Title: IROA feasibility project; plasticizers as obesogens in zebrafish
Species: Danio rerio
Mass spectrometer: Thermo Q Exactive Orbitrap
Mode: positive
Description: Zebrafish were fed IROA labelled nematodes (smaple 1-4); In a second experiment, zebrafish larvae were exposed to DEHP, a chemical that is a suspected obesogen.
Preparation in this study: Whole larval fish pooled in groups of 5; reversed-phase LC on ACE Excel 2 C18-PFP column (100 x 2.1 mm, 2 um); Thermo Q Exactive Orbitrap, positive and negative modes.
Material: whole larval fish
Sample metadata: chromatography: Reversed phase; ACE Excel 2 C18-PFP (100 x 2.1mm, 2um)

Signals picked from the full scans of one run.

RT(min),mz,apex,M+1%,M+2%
15.72,924.270,5.1e4,-,-
15.72,81.520,3.9e4,-,-
15.73,99.055,1.4e5,-,-
15.73,81.045,1.2e5,-,-
15.73,813.619,3.9e4,-,-
15.74,389.266,4.0e4,37,-
15.74,113.071,1.0e5,-,-
15.74,123.079,7.3e4,-,-
15.74,235.205,7.0e4,-,-
15.74,126.103,4.4e4,-,-
15.74,140.081,4.1e4,-,-
15.74,108.068,4.1e4,-,-
15.74,90.507,4.0e4,-,-
15.75,85.101,5.4e4,-,-
15.76,256.299,1.9e5,16,-
15.76,90.526,1.2e5,-,-
15.76,84.058,7.1e4,-,-
15.76,787.602,6.4e4,-,-
15.76,83.080,4.9e4,-,-
15.76,71.083,4.2e4,-,-
15.76,71.085,1.7e5,-,-
15.76,219.175,8.2e4,-,-
15.76,128.118,7.4e4,-,-
15.76,111.091,6.0e4,-,-
15.76,112.087,4.0e4,-,-
15.77,85.076,1.5e5,-,-
15.77,110.071,1.2e5,-,-
15.77,370.355,5.2e4,-,-
15.78,705.582,4.2e4,-,-
15.78,304.298,1.1e5,-,-
15.79,926.270,4.6e4,-,-
15.79,433.989,4.2e4,-,-
15.79,71.085,1.6e5,-,-
15.79,84.057,6.8e4,-,-
15.79,356.351,5.5e4,-,-
15.79,924.267,5.0e4,-,-
15.79,83.040,4.7e4,-,-
15.80,325.308,4.3e4,-,-
15.80,786.597,1.2e5,-,-
15.80,925.269,4.6e4,-,-
15.81,85.076,2.5e5,-,-
15.81,71.060,6.1e4,-,-
15.81,313.273,5.4e4,-,-
15.81,83.081,4.0e4,-,-
15.81,127.111,2.4e5,-,-
15.81,331.285,9.6e4,29,-
15.81,646.539,6.3e4,45,-
15.81,109.101,5.0e4,-,-
15.81,84.057,6.2e4,-,-
15.81,83.041,4.6e4,-,-
15.82,427.243,1.4e5,-,-
15.82,422.290,1.2e5,41,-
15.82,90.507,4.7e4,-,-
15.82,405.262,1.2e5,37,-
15.82,365.297,8.7e4,51,-
15.82,85.076,5.3e4,-,-
15.82,270.277,4.7e4,-,-
15.83,434.464,4.2e4,-,-
15.83,279.159,4.1e4,-,-
15.83,85.101,4.5e4,-,-
15.84,113.071,4.5e4,-,-
15.86,123.079,4.1e4,-,-
15.87,71.085,7.2e4,-,-
15.88,84.081,4.3e4,-,-
15.89,83.041,4.1e4,-,-
15.89,84.058,5.5e4,-,-
15.90,81.520,3.9e4,-,-
15.91,74.060,1.6e5,3,-
15.92,452.241,2.3e5,-,-
15.92,90.976,1.2e5,-,-
15.93,84.057,5.4e4,-,-
15.93,85.076,1.4e5,-,-
15.93,90.526,9.2e4,-,-
15.95,85.076,1.7e5,-,-
15.96,242.263,8.5e4,-,-
15.96,242.179,4.0e4,-,-
15.98,84.058,4.6e4,-,-
15.99,703.576,1.9e5,-,-
15.99,393.199,7.1e4,-,-
15.99,356.292,1.3e5,-,-
15.99,434.465,4.3e4,-,-
16.00,85.076,2.2e5,-,-
16.00,123.079,6.4e4,-,-
16.00,113.071,5.5e4,-,-
16.01,88.076,1.2e5,-,-
16.03,337.235,3.1e5,19,-
16.03,85.076,2.9e5,-,-
16.03,332.279,2.4e5,20,2
16.03,81.045,1.5e5,-,-
16.03,113.071,7.3e4,-,-
16.03,123.079,5.2e4,-,-
16.03,259.189,4.5e4,20,-
16.04,84.058,4.7e4,-,-
16.06,80.948,8.6e4,-,-
16.07,313.272,1.8e5,27,3
16.07,85.076,1.0e5,-,-
16.07,356.794,6.1e4,33,-
16.07,239.237,4.1e4,-,-
16.08,256.263,2.2e5,18,-
16.08,437.231,1.5e5,-,-
16.08,255.231,8.9e4,20,-
16.08,729.590,7.0e4,-,-
16.09,90.976,1.3e5,-,-
16.09,389.266,7.7e4,27,-
16.10,429.261,4.5e4,22,-
16.10,453.242,7.5e4,-,-
16.11,332.277,7.5e4,-,-
16.11,84.057,5.0e4,-,-
16.12,85.076,9.0e4,-,-
16.14,127.112,2.7e5,9,-
16.14,427.243,5.9e4,32,-
16.14,85.076,9.3e4,-,-
16.14,422.291,5.5e4,26,-
16.14,84.058,4.4e4,-,-
16.14,411.211,4.1e4,-,-
16.15,99.531,1.1e5,-,-
16.16,282.279,1.3e5,21,-
16.17,85.076,1.1e5,-,-
16.20,85.076,1.2e5,-,-
16.20,84.058,4.6e4,-,-
16.22,84.058,4.4e4,-,-
16.26,433.991,4.3e4,-,-
16.27,85.076,9.8e4,-,-
16.27,434.466,3.9e4,30,-
16.27,90.526,8.5e4,-,-
16.31,85.076,1.0e5,-,-
16.36,85.076,2.0e5,-,-
16.36,81.045,1.7e5,-,-
16.36,113.071,5.5e4,-,-
16.36,123.079,3.9e4,-,-
16.39,463.361,6.9e4,-,-
16.39,446.339,5.6e4,-,-
16.39,84.058,4.0e4,-,-
16.41,88.076,1.2e5,4,-
16.42,84.058,4.5e4,-,-
16.42,445.334,1.8e5,-,-
16.44,462.360,2.3e5,-,-
16.45,85.076,2.0e5,-,-
16.45,113.071,4.4e4,-,-
16.45,131.533,4.3e4,-,-
16.48,84.058,4.0e4,-,-
16.49,179.070,5.7e4,7,-
16.49,85.076,9.2e4,-,-
16.51,85.076,9.5e4,-,-
16.53,434.464,3.9e4,-,-
16.55,88.076,1.1e5,-,-
16.58,85.076,1.1e5,-,-
16.59,84.058,4.5e4,-,-
16.63,167.033,8.4e4,10,-
16.63,71.086,6.9e4,-,-
16.63,422.327,6.5e4,28,-
16.63,436.340,5.6e4,37,-
16.63,113.132,4.0e4,-,-
16.63,279.158,1.8e5,18,-
16.64,429.240,5.5e4,-,-
16.66,80.948,1.1e5,-,-
16.66,415.271,5.4e4,-,-
16.69,445.120,1.1e5,43,30
16.69,633.150,2.8e5,64,41
16.69,371.100,2.1e5,30,17
16.69,223.063,1.6e5,-,-
16.70,402.357,4.4e4,-,-
16.71,88.076,1.3e5,-,-
16.74,81.520,4.1e4,-,-
16.78,383.329,6.1e4,-,-
16.79,130.061,4.4e4,-,-
16.79,812.618,7.2e4,-,-
16.80,81.520,4.6e4,-,-
16.82,167.100,8.1e4,-,-
16.82,369.350,1.7e5,-,-
16.83,104.107,1.5e5,-,-
16.83,90.526,9.2e4,-,-
16.83,81.520,4.8e4,-,-
16.84,248.169,1.4e5,7,-
16.84,216.922,1.1e5,-,-
16.86,94.065,8.9e4,-,-
16.87,107.967,1.0e5,-,-
16.87,82.945,5.0e4,-,-
16.87,81.520,4.0e4,-,-
16.88,74.096,6.8e4,-,-
16.88,122.547,1.1e5,-,-
16.89,80.948,1.4e5,-,-
16.89,111.066,9.8e4,-,-
16.89,133.076,4.4e4,-,-
16.89,196.864,4.0e4,-,-
16.90,71.060,7.3e4,-,-
16.92,81.520,5.2e4,-,-
16.93,88.076,1.7e5,-,-
16.93,198.861,3.9e4,-,-
16.93,81.045,8.7e4,-,-
16.93,177.113,6.9e4,-,-
16.94,167.012,4.7e4,-,-
16.95,225.135,5.1e4,-,-
16.96,81.520,4.8e4,-,-
16.96,114.091,4.7e4,-,-
16.96,721.572,4.5e4,-,-
16.97,289.177,4.5e4,-,-
16.97,90.977,2.1e5,-,-
16.97,84.058,5.1e4,-,-
16.97,158.964,4.6e4,-,-
